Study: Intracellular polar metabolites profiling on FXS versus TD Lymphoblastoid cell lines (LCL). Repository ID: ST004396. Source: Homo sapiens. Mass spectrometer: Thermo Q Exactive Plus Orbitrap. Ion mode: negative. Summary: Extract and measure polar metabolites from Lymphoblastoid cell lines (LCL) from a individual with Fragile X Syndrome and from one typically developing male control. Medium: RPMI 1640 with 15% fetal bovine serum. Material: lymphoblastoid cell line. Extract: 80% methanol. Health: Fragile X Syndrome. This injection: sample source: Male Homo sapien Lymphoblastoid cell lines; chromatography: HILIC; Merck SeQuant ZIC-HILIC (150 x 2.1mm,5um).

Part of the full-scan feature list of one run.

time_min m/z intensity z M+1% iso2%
4.44 106.036 4.2e4 - - -
4.47 322.077 6.8e4 1 11 -
4.49 155.045 5.3e4 - - -
4.49 167.107 4.7e4 - - -
4.49 219.101 3.9e4 - - -
4.50 281.099 1.6e5 - - -
4.50 461.194 4.5e4 1 18 -
4.52 228.127 9.6e4 1 15 -
4.52 180.041 8.9e4 - - -
4.52 129.018 5.5e4 - - -
4.52 145.086 5.0e4 - - -
4.52 326.066 4.9e4 - - -
4.54 318.029 4.4e4 - - -
4.54 218.094 4.2e4 - - -
4.54 199.133 4.1e4 - - -
4.54 240.085 5.8e4 - - -
4.56 127.039 5.0e4 - - -
4.56 229.134 4.6e4 - - -
4.59 308.116 6.9e4 - - -
4.59 192.041 6.3e4 - - -
4.59 189.041 4.8e4 - - -
4.59 304.062 4.7e4 - - -
4.61 84.950 3.9e5 - - -
4.61 302.065 8.9e4 - - -
4.64 112.050 3.8e5 - - -
4.64 88.039 3.0e5 - - -
4.64 117.020 8.3e4 - - -
4.64 89.013 6.1e4 - - -
4.64 203.057 5.6e4 - - -
4.64 185.046 5.3e4 - - -
4.64 148.006 5.3e4 - - -
4.64 167.931 4.6e4 - - -
4.64 141.066 4.3e4 - - -
4.66 138.066 2.3e5 - - -
4.66 108.032 6.8e4 - - -
4.66 244.084 4.9e4 - - -
4.66 123.030 4.8e4 - - -
4.66 172.070 4.7e4 - - -
4.66 144.974 4.5e4 - - -
4.66 172.051 4.4e4 - - -
4.66 121.003 4.2e4 - - -
4.66 168.040 4.1e4 - - -
4.68 157.115 4.1e4 - - -
4.71 274.112 5.5e4 - - -
4.71 146.024 4.6e4 - - -
4.73 182.053 9.0e4 - - -
4.73 168.013 5.1e4 - - -
4.73 197.031 4.1e4 - - -
4.76 330.065 2.7e5 1 22 -
4.76 298.075 2.3e5 - - -
4.76 190.072 2.3e5 - - -
4.76 255.087 9.0e4 - - -
4.76 243.062 6.6e4 - - -
4.76 132.029 4.7e4 - - -
4.76 163.039 4.4e4 - - -
4.76 365.055 6.7e4 - - -
4.78 147.030 8.6e4 - - -
4.78 215.128 5.7e4 - - -
4.78 180.077 5.2e4 - - -
4.78 219.088 5.1e4 - - -
4.78 187.073 4.9e4 - - -
4.78 201.089 4.3e4 - - -
4.78 211.097 4.2e4 - - -
4.80 159.030 8.0e4 - - -
4.80 144.066 6.7e4 - - -
4.80 205.072 6.5e4 - - -
4.80 176.057 5.6e4 - - -
4.80 306.058 5.1e4 - - -
4.80 218.068 4.3e4 - - -
4.80 90.932 3.8e4 - - -
4.80 170.046 3.7e4 - - -
4.83 172.035 4.9e4 - - -
4.83 140.071 4.4e4 - - -
4.83 151.039 4.0e4 - - -
4.85 178.017 2.4e5 - - -
4.85 184.967 4.3e4 - - -
4.85 117.927 4.0e4 - - -
4.88 147.067 3.3e5 - - -
4.88 138.066 2.2e5 - - -
4.88 146.054 1.2e5 - - -
4.88 142.050 9.7e4 - - -
4.88 199.073 7.7e4 - - -
4.88 156.056 7.0e4 - - -
4.88 132.029 6.8e4 - - -
4.88 211.073 6.7e4 - - -
4.88 169.051 6.5e4 - - -
4.88 142.040 6.1e4 - - -
4.88 155.035 6.0e4 - - -
4.88 176.082 6.0e4 - - -
4.88 109.003 5.3e4 - - -
4.88 154.061 5.0e4 - - -
4.88 234.991 3.7e4 - - -
4.90 170.996 1.8e5 - - -
4.93 156.110 3.8e4 - - -
4.95 135.065 3.2e5 - - -
4.95 180.033 4.6e4 - - -
4.95 164.034 4.2e4 - - -
4.97 239.040 4.9e4 - - -
5.00 206.046 6.5e4 - - -
5.02 98.023 3.6e5 - - -
5.02 99.019 3.5e5 - - -
5.02 138.066 1.9e5 - - -
5.02 194.905 1.2e5 - - -
5.02 191.093 1.1e5 - - -
5.02 127.050 9.0e4 - - -
5.02 100.998 7.6e4 - - -
5.02 177.041 7.5e4 - - -
5.02 156.056 7.4e4 - - -
5.02 153.030 7.0e4 - - -
5.02 159.030 6.6e4 - - -
5.02 126.018 5.4e4 - - -
5.02 120.995 5.3e4 - - -
5.02 185.046 5.0e4 - - -
5.02 139.014 4.7e4 - - -
5.02 101.034 4.3e4 - - -
5.02 126.030 4.1e4 - - -
5.02 108.044 4.0e4 - - -
5.02 106.036 3.9e4 - - -
5.02 113.096 3.9e4 - - -
5.02 190.061 3.7e4 - - -
5.05 82.040 3.6e5 - - -
5.05 116.927 3.3e5 - - -
5.05 87.044 3.2e5 - - -
5.05 81.044 3.0e5 - - -
5.05 116.034 2.1e5 - - -
5.05 193.072 6.8e4 - - -
5.05 84.019 6.5e4 - - -
5.05 147.030 6.1e4 - - -
5.05 211.073 5.4e4 - - -
5.05 92.032 4.4e4 - - -
5.05 218.068 4.3e4 - - -
5.05 111.008 4.1e4 - - -
5.05 122.071 4.1e4 - - -
5.05 201.089 4.0e4 - - -
5.05 187.081 3.8e4 - - -
5.07 162.959 1.5e5 - - -
5.07 74.992 1.1e5 - - -
5.07 180.957 6.3e4 - - -
5.07 165.041 5.8e4 - - -
5.07 126.904 5.2e4 - - -
5.07 94.040 4.9e4 - - -
5.07 129.018 4.5e4 - - -
5.07 240.871 4.4e4 - - -
5.07 144.974 4.0e4 - - -
5.09 172.957 1.8e5 - - -
5.09 165.018 5.2e4 - - -
5.09 183.138 4.5e4 - - -
5.09 139.974 4.4e4 - - -
5.09 245.039 3.8e4 - - -
5.12 89.020 4.0e5 - - -
5.12 89.017 1.6e5 - - -
5.12 227.092 1.0e5 1 6 -
5.12 270.976 5.7e4 - - -
5.12 139.006 4.8e4 - - -
5.12 162.022 4.7e4 - - -
5.12 226.083 4.5e4 - - -
5.14 89.031 1.9e5 - - -
5.14 89.049 1.6e5 - - -
5.14 89.014 1.3e5 - - -
5.14 288.986 1.0e5 - - -
5.14 90.029 5.8e4 - - -
5.14 159.102 5.7e4 - - -
5.14 188.939 5.5e4 - - -
5.14 136.862 5.1e4 - - -
5.14 89.433 4.2e4 - - -
5.14 137.096 4.1e4 - - -
5.14 258.079 3.9e4 - - -
5.17 186.045 3.7e5 - - -
5.17 71.012 2.0e5 - - -
5.17 228.932 1.0e5 - - -
5.17 177.049 9.2e4 - - -
5.17 156.066 5.2e4 - - -
5.17 173.117 4.7e4 - - -
5.17 287.990 4.4e4 - - -
5.17 244.906 3.9e4 - - -
5.19 87.007 3.5e5 - - -
5.19 115.020 7.0e4 - - -
5.19 199.097 4.5e4 - - -
5.21 115.039 2.2e5 - - -
5.21 204.913 4.7e4 - - -
5.21 182.963 4.1e4 - - -
5.21 283.164 3.8e4 - - -
5.24 90.008 3.8e5 - - -
5.24 144.056 3.5e5 - - -
5.24 146.071 3.3e5 - - -
5.24 216.089 2.8e5 - - -
5.24 146.035 2.7e5 - - -
5.24 213.089 2.5e5 - - -
5.24 158.046 2.3e5 - - -
5.24 133.040 2.2e5 - - -
5.24 119.024 2.2e5 - - -
5.24 108.038 2.1e5 - - -
5.24 116.024 2.1e5 - - -
5.24 210.078 2.1e5 - - -
5.24 96.055 2.0e5 - - -
5.24 165.077 2.0e5 - - -
5.24 225.089 1.9e5 - - -
5.24 228.089 1.8e5 - - -
5.24 183.067 1.8e5 - - -
5.24 200.094 1.8e5 - - -
5.24 188.057 1.7e5 - - -
5.24 135.055 1.6e5 - - -
5.24 158.071 1.6e5 - - -
5.24 119.060 1.6e5 - - -
5.24 203.093 1.5e5 - - -
5.24 200.057 1.5e5 - - -
5.24 174.066 1.4e5 - - -
5.24 212.094 1.4e5 - - -
5.24 156.056 1.4e5 - - -
5.24 159.030 1.3e5 - - -
5.24 211.073 1.3e5 - - -
5.24 107.036 1.3e5 - - -
5.24 158.035 1.2e5 - - -
5.24 243.100 1.2e5 - - -
5.24 230.105 1.1e5 - - -
5.24 205.073 1.1e5 - - -
5.24 239.105 1.0e5 - - -
5.24 135.019 9.8e4 - - -
5.24 203.057 9.1e4 - - -
5.24 142.040 8.9e4 - - -
5.24 199.062 8.8e4 - - -
5.24 255.100 8.8e4 - - -
5.24 229.084 8.6e4 - - -
5.24 148.061 8.5e4 - - -
5.24 242.105 8.5e4 - - -
5.24 230.068 8.3e4 - - -
5.24 149.035 8.1e4 - - -
5.24 187.073 7.3e4 - - -
5.24 257.116 6.8e4 - - -
5.24 224.094 6.5e4 - - -
5.24 227.105 6.2e4 - - -
5.24 251.105 6.1e4 - - -
5.24 215.064 6.1e4 - - -
5.24 223.073 6.1e4 - - -
5.24 106.036 6.0e4 - - -
5.24 125.060 5.8e4 - - -
5.24 226.109 5.8e4 - - -
5.24 122.071 5.7e4 - - -
5.24 246.100 5.7e4 - - -
5.24 143.034 5.6e4 - - -
5.24 266.116 5.5e4 - - -
5.24 168.049 5.5e4 - - -
5.24 126.030 5.4e4 - - -
5.24 268.096 5.2e4 - - -
5.24 149.054 5.1e4 - - -
5.24 249.089 4.9e4 - - -
5.24 253.084 4.6e4 - - -
5.24 259.095 4.6e4 - - -
5.24 193.123 4.4e4 - - -
5.24 282.111 4.3e4 - - -
5.24 239.068 4.2e4 - - -
5.24 242.068 4.2e4 - - -
5.24 235.074 4.2e4 - - -
5.24 254.105 4.2e4 - - -
5.24 296.127 4.1e4 - - -
5.24 231.100 4.1e4 - - -
5.24 280.095 4.0e4 - - -
5.24 139.014 3.9e4 - - -
5.24 244.120 3.9e4 - - -
5.24 231.088 3.9e4 - - -
5.24 264.100 3.8e4 - - -
5.24 254.116 3.7e4 - - -
5.26 100.984 2.9e5 - - -
5.26 127.039 4.8e4 - - -
5.29 103.039 1.9e5 - - -
5.29 235.953 7.7e4 - - -
5.29 167.107 6.1e4 - - -
5.29 83.012 3.8e4 - - -
5.31 101.980 5.5e4 - - -
5.31 199.133 5.0e4 - - -
5.34 148.969 6.0e4 - - -
5.36 92.032 5.1e4 - - -
5.36 189.041 5.0e4 - - -
5.36 122.071 4.9e4 - - -
5.36 251.032 4.9e4 - - -
5.36 164.057 3.8e4 - - -
5.36 273.077 5.5e4 1 7 -
5.38 204.089 1.2e5 - - -
5.38 117.020 1.1e5 - - -
5.38 132.019 1.1e5 - - -
5.38 135.067 9.9e4 - - -
5.38 137.046 8.0e4 - - -
5.38 176.082 7.3e4 - - -
5.38 151.061 6.8e4 - - -
5.38 201.089 6.2e4 - - -
5.38 155.035 6.0e4 - - -
5.38 169.051 6.0e4 - - -
5.38 220.084 5.7e4 - - -
5.38 222.063 5.3e4 - - -
5.38 170.046 4.6e4 - - -
5.38 90.932 4.4e4 - - -
5.38 212.057 4.4e4 - - -
5.38 141.066 4.3e4 - - -
5.38 109.003 4.0e4 - - -
5.38 158.054 4.0e4 - - -
5.38 183.138 3.8e4 - - -
5.38 151.070 3.8e4 - - -
5.39 245.895 2.4e5 - - -
5.39 244.897 1.3e5 - - -
5.41 161.913 5.1e4 - - -
5.41 124.983 4.5e4 - - -
5.41 155.045 4.0e4 - - -
5.41 247.893 3.7e4 - - -
5.43 159.886 6.1e4 - - -
5.43 275.996 4.7e4 1 9 -
5.43 125.023 4.5e4 - - -
5.43 157.116 3.8e4 - - -
5.46 146.024 5.2e4 - - -
5.46 280.079 4.2e4 - - -
5.46 234.995 4.2e4 - - -
5.50 89.026 1.4e5 - - -
5.50 159.102 4.4e4 - - -
5.50 156.110 4.3e4 - - -
5.50 137.023 4.0e4 - - -
5.53 116.079 2.5e5 - - -
5.53 111.044 6.5e4 - - -
5.53 97.106 3.9e4 - - -
5.55 108.019 4.0e5 - - -
5.55 162.066 3.6e5 - - -
5.55 93.008 3.6e5 - - -
5.55 198.078 3.6e5 - - -
5.55 125.035 3.5e5 - - -
5.55 172.062 3.5e5 - - -
5.55 189.077 3.4e5 - - -
5.55 177.077 3.3e5 - - -
5.55 138.066 3.2e5 - - -
5.55 94.003 3.1e5 - - -
5.55 173.082 3.1e5 - - -
5.55 173.046 3.1e5 - - -
5.55 237.091 3.0e5 - - -
5.55 146.035 3.0e5 - - -
5.55 161.046 2.8e5 - - -
5.55 202.073 2.6e5 - - -
5.55 164.046 2.5e5 - - -
5.55 150.030 2.5e5 - - -
5.55 97.039 2.4e5 - - -
5.55 149.046 2.4e5 - - -
5.55 76.003 2.4e5 - - -
5.55 134.071 2.4e5 - - -
5.55 135.030 2.4e5 - - -
5.55 184.062 2.3e5 - - -
5.55 111.055 2.2e5 - - -
5.55 190.073 2.0e5 - - -
5.55 123.019 2.0e5 - - -
5.55 267.074 2.0e5 - - -
5.55 210.078 2.0e5 - - -
5.55 138.030 2.0e5 - - -
5.55 225.089 1.9e5 - - -
5.55 152.045 1.9e5 - - -
5.55 128.028 1.8e5 - - -
5.55 214.073 1.8e5 - - -
5.55 120.019 1.8e5 - - -
5.55 212.094 1.7e5 - - -
5.55 76.987 1.6e5 - - -
5.55 140.045 1.6e5 - - -
5.55 183.067 1.6e5 - - -
5.55 161.082 1.6e5 - - -
5.55 164.082 1.6e5 - - -
5.55 162.078 1.5e5 - - -
5.55 115.014 1.5e5 - - -
5.55 104.024 1.4e5 - - -
5.55 200.057 1.4e5 - - -
5.55 203.093 1.3e5 - - -
5.55 188.057 1.3e5 - - -
5.55 178.061 1.3e5 - - -
5.55 151.050 1.3e5 - - -
5.55 196.062 1.2e5 - - -
5.55 98.035 1.2e5 - - -
5.55 135.067 1.2e5 - - -
5.55 191.093 1.2e5 - - -
5.55 177.041 1.2e5 - - -
5.55 128.043 1.1e5 - - -
5.55 205.072 1.1e5 - - -
5.55 147.030 1.1e5 - - -
5.55 243.100 1.1e5 - - -
5.55 162.030 1.0e5 - - -
5.55 156.056 1.0e5 - - -
5.55 226.073 1.0e5 - - -
5.55 97.003 9.8e4 - - -
5.55 84.019 9.8e4 - - -
5.55 232.084 9.7e4 - - -
5.55 176.056 9.7e4 - - -
5.55 188.093 9.6e4 - - -
5.55 199.062 9.4e4 - - -
5.55 168.041 8.9e4 - - -
5.55 180.077 8.9e4 - - -
5.55 153.030 8.9e4 - - -
5.55 176.082 8.6e4 - - -
5.55 241.084 7.9e4 - - -
5.55 141.029 7.8e4 - - -
5.55 167.107 7.8e4 - - -
5.55 94.040 7.7e4 - - -
5.55 142.040 7.7e4 - - -
5.55 227.105 7.6e4 - - -
5.55 165.041 7.6e4 - - -
5.55 218.104 7.1e4 - - -
5.55 257.116 7.0e4 - - -
5.55 79.029 6.5e4 - - -
5.55 218.068 6.3e4 - - -
5.55 266.116 6.2e4 - - -
